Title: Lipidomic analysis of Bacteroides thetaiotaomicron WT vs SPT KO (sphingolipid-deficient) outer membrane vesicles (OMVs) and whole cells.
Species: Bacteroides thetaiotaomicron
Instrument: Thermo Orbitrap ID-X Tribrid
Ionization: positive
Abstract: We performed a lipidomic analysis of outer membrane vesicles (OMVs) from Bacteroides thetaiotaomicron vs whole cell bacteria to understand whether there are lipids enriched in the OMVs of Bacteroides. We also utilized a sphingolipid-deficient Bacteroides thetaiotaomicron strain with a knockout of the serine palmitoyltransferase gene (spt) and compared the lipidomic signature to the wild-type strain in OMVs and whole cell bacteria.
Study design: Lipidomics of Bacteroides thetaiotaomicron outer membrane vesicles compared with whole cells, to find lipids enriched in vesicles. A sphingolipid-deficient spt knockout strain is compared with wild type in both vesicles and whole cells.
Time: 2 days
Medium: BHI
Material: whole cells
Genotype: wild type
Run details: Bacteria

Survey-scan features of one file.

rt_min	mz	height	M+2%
5.57	798.513	1.0e5	-
5.60	698.443	3.3e5	8
5.60	800.529	2.8e5	-
5.61	636.424	8.4e4	-
5.64	363.182	3.5e5	-
5.64	295.194	3.3e5	-
5.64	377.198	1.9e5	-
5.64	431.169	1.8e5	-
5.64	507.156	1.7e5	-
5.64	425.153	1.7e5	-
5.64	327.221	1.7e5	-
5.64	445.185	1.6e5	-
5.64	439.168	1.4e5	-
5.64	355.216	1.3e5	-
5.64	493.140	1.2e5	-
5.64	535.128	9.2e4	-
5.64	313.205	9.2e4	-
5.64	611.114	8.6e4	-
5.64	549.144	8.5e4	-
5.64	499.157	7.9e4	-
5.64	513.172	7.1e4	-
5.64	551.435	6.7e4	-
5.64	521.171	6.7e4	-
5.64	641.404	6.6e4	-
5.64	812.529	2.2e5	-
5.64	555.332	1.1e5	-
5.64	354.232	8.3e4	-
5.64	506.339	7.4e4	-
5.65	591.404	3.1e5	9
5.65	519.261	2.2e5	-
5.65	949.587	1.3e5	-
5.66	363.172	1.4e5	-
5.66	581.232	1.4e5	-
5.66	573.265	1.1e5	-
5.66	577.297	7.9e4	-
5.66	595.247	6.6e4	-
5.67	409.256	1.4e5	-
5.67	665.487	7.5e4	-
5.67	404.301	6.6e4	-
5.68	667.502	2.6e5	8
5.68	828.524	1.7e5	10
5.70	250.178	4.2e5	-
5.70	362.303	3.0e5	-
5.70	266.173	2.5e5	-
5.70	793.628	2.0e5	-
5.70	244.191	1.9e5	-
5.70	424.283	1.6e5	-
5.70	242.211	1.5e5	-
5.70	444.380	1.3e5	-
5.70	243.195	1.3e5	-
5.70	226.180	9.5e4	-
5.70	211.169	6.5e4	-
5.70	696.526	8.9e4	-
5.71	636.479	1.8e5	-
5.72	652.500	9.2e4	-
5.72	284.295	2.8e5	-
5.72	608.473	8.3e4	-
5.73	406.329	1.4e5	-
5.73	306.277	7.2e4	-
5.74	338.342	1.1e5	-
5.74	323.292	1.3e5	-
5.76	676.503	8.1e4	-
5.77	733.518	7.5e4	-
5.78	711.506	8.0e4	-
5.79	381.298	1.4e5	-
5.79	783.466	7.9e4	-
5.80	679.502	4.7e5	9
5.80	667.479	1.3e5	-
5.80	689.492	1.1e5	-
5.80	636.424	1.2e5	-
5.82	645.466	1.4e5	-
5.82	623.453	1.7e5	-
5.83	566.476	7.3e4	-
5.84	814.545	4.9e5	12
5.84	601.440	1.8e5	-
5.84	579.427	1.8e5	-
5.85	557.414	1.5e5	-
5.85	385.214	1.1e5	-
5.85	629.474	9.8e4	-
5.87	535.401	1.2e5	-
5.87	335.292	1.0e5	-
5.87	371.101	1.0e5	15
5.87	554.176	7.3e4	-
5.87	513.387	1.0e5	-
5.89	650.440	4.0e5	8
5.89	310.310	4.7e5	-
5.89	332.292	2.9e5	-
5.89	491.374	6.7e4	-
5.90	666.435	7.8e4	-
5.91	341.305	2.0e5	-
5.91	359.316	1.6e5	-
5.91	785.482	9.9e4	-
5.92	826.545	2.0e5	17
5.92	832.636	6.9e4	-
5.93	491.292	2.2e5	-
5.93	665.500	1.7e5	-
5.94	400.879	1.9e5	-
5.94	578.476	1.3e5	-
5.94	343.210	1.2e5	-
5.94	788.610	7.0e4	-
5.95	744.584	7.9e4	-
5.96	679.503	3.7e5	-
5.96	842.540	7.5e4	-
5.96	488.900	6.9e4	-
5.97	700.557	7.7e4	-
5.97	656.531	8.0e4	-
5.99	690.518	1.1e5	-
5.99	612.505	7.1e4	-
6.01	368.425	2.5e5	-
6.01	797.482	1.9e5	13
6.01	594.413	8.3e4	-
6.04	652.455	3.4e5	10
6.06	709.513	1.2e5	-
6.06	519.406	9.7e4	-
6.09	429.240	1.2e5	-
6.09	641.474	1.1e5	-
6.09	279.159	9.8e4	-
6.09	409.293	1.1e5	-
6.09	636.424	8.8e4	-
6.09	850.542	7.0e4	-
6.10	694.521	3.0e5	6
6.11	358.308	1.6e5	-
6.11	336.326	1.4e5	-
6.11	578.476	1.4e5	-
6.11	695.023	1.1e5	-
6.12	377.248	4.9e5	4
6.12	369.352	1.4e5	-
6.12	558.509	6.6e4	-
6.13	580.491	2.4e5	7
6.14	643.489	2.7e5	11
6.15	234.950	7.3e4	-
6.15	826.545	6.8e4	-
6.16	799.497	1.0e5	15
6.17	575.434	1.2e5	-
6.18	592.491	2.1e5	-
6.18	570.510	7.6e4	-
6.19	680.450	1.4e5	-
6.19	393.298	1.1e5	-
6.19	371.316	9.8e4	-
6.21	717.516	8.5e4	-
6.21	733.481	8.0e4	-
6.22	483.324	9.5e4	-
6.22	636.424	8.7e4	-
6.23	478.368	2.4e5	-
6.23	246.944	7.9e4	-
6.25	302.938	1.1e5	-
6.25	462.257	7.3e4	-
6.27	461.255	3.3e5	-
6.27	548.427	1.2e5	-
6.30	338.909	1.9e5	-
6.30	655.490	9.5e4	-
6.30	392.881	6.7e4	-
6.31	707.534	3.6e5	10
6.31	773.427	1.3e5	-
6.31	790.454	1.0e5	-
6.31	513.397	9.7e4	-
6.33	723.542	9.9e4	-
6.33	757.451	7.0e4	-
6.33	427.282	2.6e5	-
6.33	405.300	1.2e5	-
6.34	355.252	9.7e4	-
6.35	802.491	4.5e5	10
6.35	391.213	2.5e5	-
6.35	323.226	2.3e5	-
6.35	657.505	2.2e5	10
6.35	405.229	1.3e5	-
6.35	459.201	1.3e5	-
6.35	473.216	1.2e5	-
6.35	535.187	1.2e5	-
6.35	453.184	9.8e4	-
6.35	467.199	9.2e4	-
6.35	521.171	9.0e4	-
6.35	383.247	8.3e4	-
6.35	577.175	8.3e4	-
6.35	572.525	1.3e5	-
6.35	527.188	7.3e4	-
6.35	639.146	6.6e4	-
6.36	592.491	2.1e5	-
6.36	437.288	1.9e5	-
6.36	432.332	9.6e4	-
6.40	428.285	7.2e4	-
6.41	453.394	1.5e5	-
6.41	713.424	9.5e4	-
6.41	747.535	7.3e4	-
6.41	730.451	7.1e4	-
6.42	725.521	1.1e5	-
6.42	454.851	9.0e4	-
6.43	312.326	2.5e5	-
6.43	703.508	1.5e5	-
6.43	334.308	9.3e4	-
6.43	270.921	1.2e5	-
6.43	628.397	7.6e4	-
6.45	681.495	1.9e5	-
6.45	659.482	2.5e5	-
6.46	386.864	1.1e5	-
6.47	694.466	1.7e5	-
6.47	606.507	1.4e5	-
6.47	700.453	1.3e5	-
6.47	716.418	1.1e5	-
6.47	637.469	2.5e5	-
